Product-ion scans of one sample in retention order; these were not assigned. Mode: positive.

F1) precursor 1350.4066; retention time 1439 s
884.0148 [471]; 941.1796 [196]; 1105.5537 [250]; 1211.7675 [322]; 1220.2822 [244]; 1232.8683 [473]; 1247.1927 [253]; 1252.3678 [197]; 1261.3145 [659]; 1263.1823 [241]; 1265.9407 [310]; 1266.5566 [302]; 1288.4365 [473]; 1291.6349 [322]; 1293.4689 [572]; 1301.8219 [190]; 1302.4751 [310]; 1303.9478 [272]; 1315.3398 [330]; 1316.3551 [345]; 1333.3485 [999]; 1335.0417 [407]

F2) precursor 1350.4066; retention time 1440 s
355.1402 [391]; 429.1193 [338]; 508.5549 [366]; 834.6824 [479]; 902.0564 [991]; 945.7874 [499]; 1031.5720 [525]; 1037.9907 [868]; 1042.9744 [342]; 1089.3470 [255]; 1097.9415 [542]; 1173.1212 [303]; 1174.2644 [393]; 1261.5221 [504]; 1262.7334 [543]; 1264.6508 [999]; 1290.7914 [712]; 1292.8685 [308]; 1314.9744 [395]; 1317.9894 [556]; 1332.2397 [945]; 1333.1387 [586]

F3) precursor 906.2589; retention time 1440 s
147.0657 [150]; 149.0449 [398]; 167.0556 [34]; 207.0324 [143]; 221.0845 [716]; 225.0430 [317]; 239.0952 [183]; 266.9992 [153]; 281.0514 [540]; 285.0100 [244]; 295.1036 [44]; 299.0618 [293]; 326.9661 [61]; 341.0181 [896]; 344.9767 [67]; 355.0701 [999]; 359.0287 [509]; 400.9847 [198]; 415.0370 [188]; 418.9955 [48]; 429.0891 [311]; 475.0038 [51]

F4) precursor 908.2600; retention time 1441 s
147.0655 [225]; 149.0448 [604]; 221.0843 [999]; 222.0846 [216]; 225.0428 [415]; 239.0950 [227]; 281.0512 [653]; 282.0518 [211]; 283.0486 [177]; 285.0095 [257]; 299.0614 [336]; 341.0178 [844]; 342.0180 [390]; 343.0158 [434]; 355.0698 [888]; 356.0706 [470]; 357.0677 [473]; 359.0283 [448]; 360.0287 [224]; 361.0262 [261]; 429.0890 [257]; 431.0871 [193]

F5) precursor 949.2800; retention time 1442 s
355.2047 [720]; 429.0720 [655]; 530.6141 [460]; 575.3315 [306]; 584.4951 [329]; 815.1050 [575]; 817.8129 [354]; 850.5229 [308]; 851.8083 [316]; 863.8570 [827]; 864.9861 [710]; 874.3751 [428]; 888.8450 [999]; 889.6049 [313]; 890.9448 [710]; 891.7071 [690]; 898.8992 [459]; 910.5871 [680]; 912.9456 [495]; 919.6240 [325]; 931.8542 [706]; 933.2020 [937]

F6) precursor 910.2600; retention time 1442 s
149.0448 [676]; 221.0843 [977]; 222.0850 [341]; 223.0808 [428]; 225.0430 [431]; 239.0945 [266]; 281.0512 [567]; 282.0516 [271]; 283.0480 [390]; 301.0597 [267]; 341.0172 [529]; 342.0182 [459]; 343.0159 [835]; 344.0160 [268]; 355.0699 [610]; 356.0706 [473]; 357.0680 [999]; 358.0681 [317]; 359.0304 [319]; 360.0291 [265]; 361.0267 [511]; 431.0872 [310]

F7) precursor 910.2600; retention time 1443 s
221.1265 [54]; 267.0280 [43]; 281.0357 [91]; 281.9937 [50]; 283.0721 [90]; 341.0714 [139]; 342.0600 [102]; 343.0559 [179]; 344.0757 [56]; 355.0756 [276]; 356.0926 [297]; 357.0239 [430]; 358.0344 [158]; 359.0415 [141]; 429.0769 [390]; 430.1114 [436]; 431.0704 [999]; 432.0630 [482]; 433.0653 [398]; 505.1080 [63]; 507.1735 [64]; 893.1685 [160]

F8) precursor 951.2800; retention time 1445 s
265.1876 [318]; 340.8704 [269]; 443.3267 [302]; 475.1053 [321]; 534.8620 [187]; 639.3051 [207]; 667.0108 [279]; 713.2739 [174]; 765.8326 [278]; 789.0632 [999]; 819.0523 [178]; 862.8412 [245]; 891.3164 [890]; 892.7020 [443]; 903.0526 [408]; 911.6653 [618]; 915.7996 [364]; 918.2007 [414]; 918.9101 [422]; 934.9515 [822]; 937.4132 [524]; 942.8469 [239]

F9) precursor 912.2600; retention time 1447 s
149.0446 [853]; 151.0419 [570]; 221.0837 [468]; 222.0850 [382]; 223.0806 [853]; 225.0429 [435]; 281.0511 [347]; 283.0481 [834]; 284.0498 [321]; 341.0168 [384]; 343.0163 [999]; 344.0143 [653]; 345.0141 [571]; 355.0704 [343]; 356.0717 [578]; 357.0681 [820]; 358.0706 [617]; 359.0648 [740]; 361.0286 [597]; 402.9794 [323]; 418.0330 [365]; 433.0836 [418]

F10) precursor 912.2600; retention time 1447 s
283.0534 [144]; 341.0811 [77]; 342.0125 [77]; 343.0060 [245]; 344.0002 [134]; 345.0070 [113]; 355.0347 [169]; 356.0920 [257]; 357.0445 [585]; 358.0705 [344]; 359.0529 [356]; 360.0832 [111]; 361.0255 [74]; 429.0605 [233]; 430.0961 [376]; 431.0790 [999]; 432.0741 [837]; 433.0728 [945]; 434.0782 [320]; 435.0496 [166]; 507.1166 [74]; 895.1942 [158]

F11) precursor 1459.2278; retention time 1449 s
1161.0767 [56]; 1175.1328 [45]; 1234.0804 [46]; 1235.0325 [139]; 1248.1996 [56]; 1249.1073 [266]; 1262.4385 [37]; 1263.1761 [89]; 1321.2723 [34]; 1322.1655 [93]; 1323.0784 [453]; 1334.8756 [45]; 1336.4493 [378]; 1337.1532 [999]; 1352.2357 [79]; 1353.0192 [299]; 1410.3948 [177]; 1411.1218 [479]; 1424.5299 [41]; 1425.2317 [131]; 1427.0317 [216]; 1443.1310 [99]

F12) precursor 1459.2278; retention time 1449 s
1160.0359 [72]; 1233.1108 [49]; 1234.0038 [149]; 1247.0343 [75]; 1248.0513 [274]; 1262.2456 [58]; 1321.1227 [118]; 1322.1268 [420]; 1335.0120 [172]; 1336.0481 [999]; 1336.7997 [42]; 1350.8076 [34]; 1352.0028 [344]; 1409.2756 [159]; 1410.1240 [510]; 1424.2413 [131]; 1425.3397 [42]; 1426.1158 [126]; 1442.0073 [91]

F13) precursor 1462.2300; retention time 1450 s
1162.9886 [74]; 1177.0768 [62]; 1236.1204 [120]; 1237.0231 [170]; 1249.1776 [48]; 1250.2675 [146]; 1251.0997 [223]; 1265.0337 [88]; 1323.1348 [57]; 1324.1123 [181]; 1325.0162 [653]; 1337.1141 [71]; 1338.4530 [587]; 1339.0886 [999]; 1353.2611 [73]; 1354.8911 [505]; 1412.8718 [909]; 1426.9180 [218]; 1428.2396 [45]; 1428.9717 [175]; 1444.5413 [81]; 1445.1779 [152]

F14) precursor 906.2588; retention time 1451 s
147.0657 [154]; 149.0449 [400]; 167.0558 [48]; 207.0322 [143]; 221.0845 [764]; 225.0430 [317]; 239.0952 [181]; 266.9991 [175]; 281.0513 [567]; 285.0097 [235]; 295.1043 [36]; 299.0614 [315]; 326.9660 [61]; 341.0179 [936]; 344.9758 [59]; 355.0700 [999]; 359.0288 [526]; 400.9849 [192]; 415.0368 [204]; 418.9949 [62]; 429.0890 [309]; 475.0040 [58]

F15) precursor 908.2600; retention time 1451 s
147.0655 [303]; 149.0448 [680]; 207.0315 [256]; 221.0844 [987]; 222.0848 [294]; 225.0428 [564]; 239.0944 [229]; 281.0508 [640]; 282.0514 [218]; 285.0104 [296]; 299.0611 [505]; 341.0177 [999]; 342.0185 [485]; 343.0154 [458]; 355.0697 [955]; 356.0699 [436]; 357.0677 [568]; 359.0287 [569]; 360.0298 [209]; 361.0259 [260]; 400.9844 [220]; 429.0890 [305]

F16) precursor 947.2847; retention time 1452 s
252.2754 [314]; 619.5348 [332]; 621.5297 [580]; 817.6585 [744]; 826.6882 [342]; 859.6907 [288]; 876.6923 [296]; 886.7834 [606]; 887.6567 [347]; 889.5709 [721]; 890.2640 [318]; 890.8842 [359]; 903.6225 [565]; 910.7939 [574]; 911.8618 [879]; 912.6918 [999]; 916.7889 [285]; 924.0596 [652]; 928.8514 [549]; 929.7996 [963]; 930.5901 [448]; 933.4861 [372]

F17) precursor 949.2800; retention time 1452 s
301.2186 [284]; 377.1592 [84]; 474.6941 [264]; 579.4797 [176]; 635.7707 [432]; 766.6087 [129]; 799.6268 [373]; 837.7336 [168]; 863.8141 [800]; 864.8862 [467]; 873.5612 [413]; 882.6166 [234]; 889.1183 [167]; 891.8936 [533]; 907.8749 [398]; 911.4158 [503]; 916.8723 [500]; 918.8617 [349]; 929.4967 [342]; 931.8549 [999]; 932.9499 [568]; 934.7080 [192]

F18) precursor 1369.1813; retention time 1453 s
1249.0469 [155]; 1337.0024 [999]; 1353.1223 [102]

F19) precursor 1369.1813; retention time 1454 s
1159.8655 [37]; 1174.1165 [31]; 1247.0647 [35]; 1248.0304 [195]; 1335.4091 [188]; 1336.1173 [999]; 1352.0245 [119]

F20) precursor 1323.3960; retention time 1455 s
355.1394 [737]; 356.1286 [213]; 429.1357 [779]; 430.1642 [580]; 431.1298 [249]; 503.1280 [340]; 504.2410 [714]; 505.1638 [194]; 653.4279 [197]; 717.8561 [210]; 1023.3815 [179]; 1162.0348 [270]; 1180.8390 [207]; 1235.4006 [350]; 1236.1704 [975]; 1239.0021 [235]; 1244.9598 [256]; 1258.0184 [170]; 1259.8660 [560]; 1260.7540 [814]; 1261.4263 [999]; 1306.9825 [193]

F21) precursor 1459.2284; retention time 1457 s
1161.0095 [90]; 1175.0409 [37]; 1233.9857 [44]; 1234.9900 [164]; 1248.1544 [100]; 1249.0122 [347]; 1263.1935 [72]; 1322.2374 [139]; 1323.0566 [450]; 1335.1018 [52]; 1336.2666 [285]; 1337.1071 [999]; 1351.8046 [53]; 1352.6230 [101]; 1353.2312 [209]; 1410.9633 [583]; 1424.1166 [51]; 1425.1381 [287]; 1426.4183 [78]; 1427.1449 [104]; 1443.0552 [100]

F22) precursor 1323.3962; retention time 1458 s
281.2891 [132]; 282.1346 [220]; 324.8327 [160]; 341.0764 [271]; 355.2488 [493]; 356.0901 [123]; 371.0862 [121]; 429.1369 [252]; 430.1586 [525]; 503.3840 [347]; 504.1741 [260]; 578.2821 [134]; 937.5947 [241]; 1027.1830 [182]; 1038.7848 [149]; 1104.9508 [137]; 1125.2100 [144]; 1161.0599 [131]; 1235.2056 [858]; 1259.9547 [999]; 1260.5891 [553]; 1265.9397 [222]

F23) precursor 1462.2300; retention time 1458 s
1162.2682 [48]; 1176.9243 [64]; 1235.9681 [57]; 1237.0801 [173]; 1249.2122 [50]; 1250.1552 [114]; 1251.1843 [224]; 1322.9121 [84]; 1324.1125 [159]; 1325.0730 [411]; 1337.3202 [100]; 1338.3130 [326]; 1339.1616 [999]; 1353.3130 [52]; 1354.9292 [254]; 1412.3533 [91]; 1413.2520 [437]; 1426.2245 [63]; 1427.1510 [320]; 1428.4828 [73]; 1429.3167 [109]; 1445.2085 [85]

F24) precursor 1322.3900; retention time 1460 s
341.1696 [189]; 355.1513 [127]; 429.0140 [176]; 503.2851 [241]; 577.2621 [115]; 771.7958 [117]; 1011.9733 [85]; 1012.9423 [88]; 1026.1042 [148]; 1099.9702 [147]; 1125.1650 [120]; 1146.0649 [258]; 1160.0453 [276]; 1233.3445 [220]; 1234.1115 [999]; 1237.7836 [145]; 1259.0624 [462]; 1259.7136 [129]; 1263.9309 [177]; 1285.4955 [87]; 1287.2612 [85]; 1303.9487 [98]

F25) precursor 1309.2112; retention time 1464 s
1101.2584 [42]; 1115.0586 [53]; 1188.3691 [91]; 1189.1528 [264]; 1277.0463 [999]; 1277.8429 [31]; 1292.5477 [62]; 1293.2209 [162]

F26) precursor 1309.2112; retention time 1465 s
1100.0129 [67]; 1114.0876 [48]; 1187.2158 [48]; 1188.0302 [244]; 1275.9926 [999]; 1276.8677 [32]; 1291.9614 [253]

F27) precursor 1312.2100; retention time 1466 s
1100.8448 [32]; 1103.0000 [62]; 1117.1100 [48]; 1190.1970 [68]; 1191.1049 [279]; 1277.9226 [73]; 1279.0714 [999]; 1279.7118 [32]; 1295.1478 [331]

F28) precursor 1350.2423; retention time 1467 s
369.1160 [162]; 716.8167 [93]; 1165.1556 [460]; 1187.8156 [75]; 1231.7449 [259]; 1262.3973 [79]; 1264.9521 [438]; 1290.4337 [369]; 1295.6526 [230]; 1332.9152 [999]; 1338.5419 [274]

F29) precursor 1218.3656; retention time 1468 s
265.1604 [100]; 266.9303 [199]; 281.1191 [187]; 282.1039 [208]; 325.1154 [217]; 340.9792 [391]; 341.8914 [210]; 355.0353 [929]; 356.1667 [518]; 371.1557 [715]; 372.1009 [357]; 415.1316 [122]; 429.2628 [541]; 430.1691 [379]; 445.0739 [999]; 446.1173 [541]; 503.1547 [208]; 519.0581 [141]; 520.0775 [230]; 594.0576 [104]; 772.4975 [116]; 1201.1858 [147]

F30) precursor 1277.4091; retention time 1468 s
340.8530 [35]; 355.0494 [73]; 356.0420 [95]; 429.0907 [84]; 502.7543 [60]; 967.1552 [46]; 1028.1012 [49]; 1101.0526 [86]; 1102.2747 [48]; 1115.3419 [83]; 1116.0599 [243]; 1184.7920 [37]; 1187.0482 [214]; 1187.9203 [53]; 1189.1069 [247]; 1189.9939 [999]; 1260.9742 [83]

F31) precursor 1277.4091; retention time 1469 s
281.0948 [71]; 341.9044 [41]; 355.1508 [65]; 429.2601 [185]; 430.1618 [56]; 503.0444 [61]; 759.1054 [64]; 907.1606 [73]; 1022.2933 [49]; 1027.0131 [123]; 1100.5522 [115]; 1101.2283 [164]; 1113.1656 [64]; 1114.2670 [103]; 1115.1606 [485]; 1175.0845 [42]; 1186.1829 [182]; 1187.3776 [51]; 1188.4109 [344]; 1189.2335 [999]; 1242.3700 [44]; 1259.9128 [88]

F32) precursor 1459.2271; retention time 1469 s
1161.1542 [82]; 1234.1730 [71]; 1235.0640 [134]; 1248.1986 [84]; 1249.2456 [309]; 1263.1913 [45]; 1321.9478 [97]; 1323.2317 [255]; 1335.5707 [92]; 1336.5363 [282]; 1337.1971 [999]; 1352.1880 [83]; 1353.1641 [349]; 1411.1259 [422]; 1411.7855 [41]; 1424.5903 [79]; 1425.2612 [354]; 1427.3376 [100]; 1442.5800 [72]; 1443.2925 [100]

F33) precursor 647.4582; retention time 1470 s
147.1171 [9]; 189.1641 [9]; 291.1151 [8]; 347.1777 [46]; 348.1810 [7]; 385.2295 [18]; 403.2402 [14]; 441.2922 [131]; 442.2958 [29]; 591.3974 [33]; 592.4010 [11]; 647.4597 [999]

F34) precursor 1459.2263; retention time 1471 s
1159.9812 [50]; 1232.9919 [36]; 1234.0861 [94]; 1247.1670 [73]; 1248.1564 [209]; 1262.1871 [97]; 1321.2189 [81]; 1322.0643 [298]; 1335.9874 [999]; 1336.7343 [57]; 1351.5916 [154]; 1352.2061 [229]; 1409.9840 [361]; 1424.0618 [362]; 1426.0876 [107]; 1441.4681 [39]; 1442.1949 [93]

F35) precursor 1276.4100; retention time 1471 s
355.2330 [37]; 1026.1494 [57]; 1100.0978 [125]; 1112.8202 [60]; 1114.2103 [212]; 1188.0199 [999]; 1188.7670 [38]; 1217.1470 [48]; 1218.9393 [55]; 1240.8925 [52]; 1258.2163 [48]

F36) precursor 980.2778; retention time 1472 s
147.0656 [238]; 149.0448 [606]; 167.0555 [66]; 207.0322 [186]; 221.0844 [849]; 225.0429 [432]; 239.0950 [195]; 266.9992 [155]; 281.0512 [999]; 285.0097 [247]; 295.1030 [48]; 299.0616 [560]; 324.9862 [48]; 326.9659 [118]; 341.0179 [898]; 344.9763 [129]; 355.0698 [779]; 359.0285 [520]; 400.9847 [164]; 415.0366 [401]; 429.0889 [218]; 475.0029 [74]

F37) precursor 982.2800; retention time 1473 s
147.0655 [263]; 149.0447 [770]; 207.0322 [231]; 221.0843 [939]; 222.0848 [208]; 225.0429 [474]; 239.0950 [229]; 266.9997 [173]; 281.0511 [999]; 282.0515 [309]; 283.0481 [237]; 285.0098 [261]; 299.0614 [502]; 341.0178 [762]; 342.0186 [335]; 343.0155 [284]; 355.0698 [638]; 356.0703 [300]; 357.0677 [230]; 359.0284 [390]; 360.0294 [198]; 415.0368 [295]

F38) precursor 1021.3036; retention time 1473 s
432.7465 [152]; 560.1874 [150]; 575.4189 [170]; 589.7353 [147]; 613.5798 [323]; 682.8378 [106]; 785.2607 [326]; 817.6035 [221]; 897.9301 [299]; 936.7094 [717]; 960.8695 [999]; 962.5794 [324]; 982.3696 [750]; 984.0200 [261]; 985.4489 [296]; 986.6305 [143]; 1002.4948 [413]; 1004.0577 [651]

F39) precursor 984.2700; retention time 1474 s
147.0656 [399]; 149.0448 [842]; 221.0842 [999]; 222.0846 [344]; 223.0809 [359]; 225.0429 [556]; 281.0511 [895]; 282.0517 [534]; 283.0482 [627]; 299.0612 [471]; 300.0616 [311]; 301.0585 [379]; 341.0181 [608]; 342.0183 [486]; 343.0152 [686]; 355.0695 [605]; 356.0705 [410]; 357.0677 [520]; 359.0276 [379]; 360.0286 [278]; 361.0259 [436]; 417.0348 [333]

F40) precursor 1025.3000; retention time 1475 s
327.9996 [413]; 355.1994 [399]; 357.1102 [440]; 503.2167 [588]; 534.9826 [687]; 802.6693 [336]; 862.8430 [207]; 905.9722 [169]; 909.5128 [999]; 936.9180 [169]; 937.9852 [301]; 939.5935 [542]; 965.3779 [271]; 967.8610 [584]; 980.5552 [392]; 986.8074 [197]; 988.7591 [219]; 990.1828 [459]; 992.7780 [570]; 993.6550 [224]; 997.6905 [362]; 1008.9786 [403]

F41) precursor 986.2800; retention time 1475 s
281.0219 [459]; 282.0476 [381]; 283.0338 [627]; 284.0044 [279]; 342.9768 [285]; 355.0264 [236]; 356.0401 [263]; 357.0457 [450]; 358.0643 [283]; 359.0295 [224]; 429.0645 [331]; 430.1153 [533]; 431.0585 [999]; 432.0460 [780]; 433.0696 [630]; 434.0590 [194]; 504.1241 [299]; 505.0897 [743]; 506.1059 [773]; 507.0505 [632]; 508.0552 [319]; 968.2280 [305]

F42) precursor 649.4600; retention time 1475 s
147.1169 [24]; 189.1640 [22]; 190.1673 [13]; 291.1146 [17]; 292.1178 [12]; 347.1773 [82]; 348.1808 [88]; 349.1835 [16]; 385.2299 [19]; 386.2332 [32]; 403.2391 [18]; 404.2435 [27]; 441.2917 [122]; 442.2956 [279]; 443.2984 [65]; 592.4007 [89]; 593.4035 [34]; 649.4656 [999]

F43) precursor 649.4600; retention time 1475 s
385.2954 [55]; 386.3182 [96]; 441.3798 [456]; 442.3612 [999]; 443.3500 [236]; 592.4649 [334]; 593.4651 [153]

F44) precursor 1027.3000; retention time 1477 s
355.2352 [231]; 356.1001 [146]; 400.3661 [137]; 431.1988 [129]; 747.3776 [157]; 825.2103 [139]; 850.8948 [160]; 852.9172 [189]; 858.6875 [174]; 865.9630 [148]; 939.0630 [472]; 941.8724 [175]; 965.2084 [156]; 967.1698 [459]; 968.0282 [347]; 971.5847 [620]; 979.5390 [147]; 983.7106 [155]; 985.2872 [204]; 997.8534 [999]; 1009.9405 [177]; 1013.8232 [165]

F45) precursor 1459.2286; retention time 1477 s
1162.1564 [59]; 1176.1416 [37]; 1236.2042 [67]; 1249.2795 [35]; 1250.1155 [272]; 1263.3019 [54]; 1264.2977 [229]; 1323.3147 [103]; 1324.1489 [234]; 1336.5731 [126]; 1338.0393 [999]; 1354.0012 [330]; 1401.5034 [91]; 1402.5471 [144]; 1403.5198 [264]; 1411.1852 [54]; 1412.2743 [203]; 1425.0118 [62]; 1426.1566 [613]; 1427.0072 [46]; 1428.2305 [149]; 1444.3733 [123]

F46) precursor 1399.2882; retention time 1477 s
1087.0360 [38]; 1100.1199 [40]; 1101.0605 [81]; 1115.1672 [79]; 1175.0930 [153]; 1188.2189 [69]; 1189.0873 [213]; 1203.1947 [51]; 1262.3600 [73]; 1263.1055 [231]; 1275.4958 [75]; 1276.4858 [399]; 1277.1257 [999]; 1292.5905 [110]; 1293.2383 [285]; 1337.2516 [41]; 1350.1903 [57]; 1351.1125 [342]; 1363.8429 [34]; 1365.1187 [267]; 1367.0045 [102]; 1383.0648 [64]

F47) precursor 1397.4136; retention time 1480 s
340.9798 [31]; 355.0038 [77]; 429.1344 [47]; 1099.0367 [45]; 1113.1605 [39]; 1172.9503 [111]; 1187.1588 [195]; 1201.0034 [30]; 1261.0867 [124]; 1274.2583 [142]; 1275.2152 [999]; 1290.4200 [40]; 1291.2443 [375]; 1335.1333 [117]; 1349.2454 [215]; 1362.5061 [39]; 1363.2820 [105]; 1365.1400 [45]; 1381.1996 [49]

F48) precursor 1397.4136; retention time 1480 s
281.0218 [116]; 341.8599 [157]; 355.1570 [517]; 356.2381 [336]; 359.0213 [146]; 429.1541 [999]; 430.1310 [356]; 503.1332 [357]; 504.2305 [178]; 577.0090 [244]; 578.1731 [112]; 1057.8483 [96]; 1223.1866 [106]; 1235.1658 [178]; 1252.4325 [112]; 1309.2560 [425]; 1318.3516 [143]; 1333.4006 [483]; 1334.3516 [951]; 1340.8044 [237]; 1356.5374 [159]; 1379.6195 [208]

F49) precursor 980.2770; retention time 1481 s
147.0657 [251]; 149.0449 [638]; 167.0555 [70]; 207.0324 [190]; 221.0845 [880]; 225.0431 [439]; 239.0950 [220]; 266.9993 [171]; 281.0513 [999]; 285.0101 [262]; 295.1029 [62]; 299.0617 [583]; 324.9868 [49]; 326.9663 [129]; 341.0181 [956]; 344.9764 [140]; 355.0700 [767]; 359.0287 [528]; 400.9849 [154]; 415.0367 [398]; 429.0888 [212]; 475.0028 [62]

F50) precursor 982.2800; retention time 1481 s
147.0655 [212]; 149.0448 [724]; 207.0318 [262]; 221.0842 [901]; 225.0429 [505]; 239.0949 [225]; 281.0512 [999]; 282.0516 [376]; 283.0480 [278]; 285.0095 [252]; 299.0616 [521]; 341.0175 [759]; 342.0184 [301]; 343.0153 [302]; 355.0694 [657]; 356.0711 [289]; 357.0665 [249]; 359.0286 [437]; 360.0298 [209]; 361.0282 [240]; 415.0376 [280]; 416.0376 [173]

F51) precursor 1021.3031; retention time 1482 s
456.4799 [182]; 485.3423 [140]; 534.5176 [131]; 572.3042 [198]; 663.7269 [999]; 708.5923 [203]; 775.6240 [203]; 790.5206 [238]; 804.7877 [232]; 868.1939 [132]; 878.7688 [172]; 880.7551 [308]; 902.9254 [270]; 903.6389 [382]; 915.6622 [178]; 936.0471 [486]; 944.3810 [272]; 961.0518 [535]; 967.7895 [188]; 998.1148 [406]; 1003.0927 [144]; 1012.4906 [329]

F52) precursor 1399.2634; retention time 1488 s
1100.1001 [35]; 1101.0190 [90]; 1115.1301 [37]; 1175.2126 [114]; 1188.4749 [86]; 1189.1770 [248]; 1203.1852 [51]; 1262.2147 [35]; 1263.2289 [188]; 1275.1213 [44]; 1276.3616 [324]; 1277.1805 [999]; 1292.4757 [159]; 1293.2305 [314]; 1312.1608 [34]; 1351.2980 [209]; 1364.4460 [60]; 1365.2676 [166]; 1367.0663 [114]; 1382.2577 [32]; 1383.2098 [37]

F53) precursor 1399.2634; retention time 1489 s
1025.9771 [59]; 1100.0656 [66]; 1114.0992 [79]; 1173.9816 [69]; 1186.6447 [31]; 1187.5140 [39]; 1188.1915 [265]; 1202.1473 [39]; 1262.0406 [158]; 1275.9037 [999]; 1276.7177 [42]; 1291.3712 [149]; 1292.2032 [284]; 1310.8788 [50]; 1349.5713 [65]; 1350.2490 [182]; 1363.6158 [95]; 1364.3126 [167]; 1366.1080 [83]

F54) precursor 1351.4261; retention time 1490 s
341.0553 [194]; 354.9001 [635]; 356.0002 [278]; 429.1017 [515]; 430.1298 [479]; 431.1936 [113]; 503.1251 [216]; 577.0028 [145]; 578.1124 [147]; 891.2997 [123]; 1092.5200 [116]; 1235.9283 [161]; 1248.0314 [112]; 1259.6863 [374]; 1260.5902 [493]; 1261.3298 [999]; 1264.1244 [449]; 1267.5322 [171]; 1290.7517 [154]; 1301.6803 [160]; 1305.9174 [203]; 1335.0441 [214]

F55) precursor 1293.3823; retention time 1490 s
267.0291 [260]; 281.0895 [279]; 325.0833 [320]; 341.0883 [347]; 343.0280 [370]; 355.0878 [963]; 356.0997 [364]; 357.0738 [155]; 371.1049 [720]; 372.1184 [448]; 373.1283 [154]; 429.0952 [671]; 430.0787 [330]; 431.0465 [444]; 445.0212 [999]; 446.1415 [330]; 447.1446 [420]; 503.0798 [151]; 505.0958 [174]; 519.2797 [221]; 520.1671 [194]; 1277.9868 [179]

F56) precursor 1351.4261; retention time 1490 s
280.9655 [177]; 282.1601 [250]; 341.0072 [178]; 355.0625 [602]; 356.0968 [544]; 414.9856 [184]; 429.1114 [566]; 503.0498 [450]; 504.1511 [266]; 1174.7869 [181]; 1190.7603 [170]; 1246.9908 [178]; 1259.3392 [312]; 1260.3242 [999]; 1261.1055 [178]; 1262.9956 [233]; 1276.4305 [160]; 1293.0911 [220]; 1302.6700 [250]; 1315.0911 [149]; 1332.9822 [433]; 1334.0024 [277]

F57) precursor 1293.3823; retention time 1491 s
267.0866 [98]; 281.0584 [216]; 325.0365 [362]; 340.9751 [500]; 342.0639 [175]; 355.0784 [882]; 356.0602 [432]; 371.1160 [999]; 372.0939 [453]; 428.4706 [95]; 429.1164 [773]; 430.1399 [277]; 445.0910 [795]; 446.1640 [442]; 503.1524 [305]; 504.1265 [171]; 519.0555 [218]; 520.1184 [101]; 1131.1383 [88]; 1189.0066 [89]; 1204.7352 [147]; 1277.3163 [347]

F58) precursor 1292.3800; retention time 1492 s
264.9595 [45]; 266.9489 [63]; 281.0852 [231]; 299.1400 [47]; 324.9336 [255]; 326.9102 [42]; 340.9933 [528]; 355.0180 [908]; 359.0017 [61]; 371.0538 [764]; 415.1313 [89]; 429.0743 [874]; 445.0559 [999]; 503.0955 [214]; 519.1450 [258]; 1176.2062 [68]; 1187.4707 [36]; 1188.1564 [99]; 1234.2180 [58]; 1273.9459 [47]; 1275.2679 [108]; 1276.1396 [210]

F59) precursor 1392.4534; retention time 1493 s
480.2691 [220]; 565.1649 [90]; 922.0087 [151]; 931.6560 [223]; 961.4918 [231]; 1030.5228 [117]; 1088.9840 [112]; 1250.9210 [145]; 1277.5724 [104]; 1298.1704 [417]; 1307.8580 [187]; 1308.7661 [114]; 1319.8708 [188]; 1327.9557 [175]; 1332.8744 [872]; 1333.8809 [165]; 1335.6864 [251]; 1356.2235 [114]; 1357.4596 [115]; 1373.8768 [154]; 1374.9780 [753]; 1375.8500 [999]

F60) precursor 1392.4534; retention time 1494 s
520.8885 [106]; 580.6042 [134]; 823.8379 [186]; 927.8330 [100]; 1110.3525 [112]; 1254.8406 [140]; 1276.5679 [100]; 1297.4528 [190]; 1304.6960 [141]; 1307.5265 [364]; 1314.2124 [130]; 1324.0232 [106]; 1329.2216 [92]; 1330.5214 [151]; 1332.2679 [232]; 1342.9117 [109]; 1345.2188 [162]; 1350.1082 [165]; 1358.4280 [126]; 1360.1996 [127]; 1374.5724 [999]; 1375.4270 [233]

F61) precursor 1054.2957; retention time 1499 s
147.0655 [218]; 149.0447 [547]; 207.0328 [165]; 221.0841 [922]; 225.0425 [471]; 239.0951 [227]; 266.9991 [207]; 281.0507 [918]; 285.0089 [305]; 292.1460 [59]; 299.0615 [431]; 326.9683 [135]; 341.0174 [686]; 344.9763 [98]; 355.0694 [999]; 359.0285 [441]; 400.9825 [226]; 415.0354 [287]; 418.9907 [60]; 475.0033 [60]; 603.1824 [59]; 737.0183 [60]

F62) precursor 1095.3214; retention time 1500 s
445.0844 [784]; 1010.8646 [999]; 1042.5396 [988]; 1043.9152 [170]; 1048.7881 [947]; 1051.7142 [565]; 1090.5286 [276]

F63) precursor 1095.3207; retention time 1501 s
1049.1433 [264]; 1059.7124 [188]; 1073.4044 [121]; 1074.9155 [734]; 1075.7189 [999]; 1078.9789 [729]; 1089.8967 [293]

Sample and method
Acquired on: LTQ Velos ETD
Method: LC-MS/MS lipidomics, positive mode
Run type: pooled QC
Project: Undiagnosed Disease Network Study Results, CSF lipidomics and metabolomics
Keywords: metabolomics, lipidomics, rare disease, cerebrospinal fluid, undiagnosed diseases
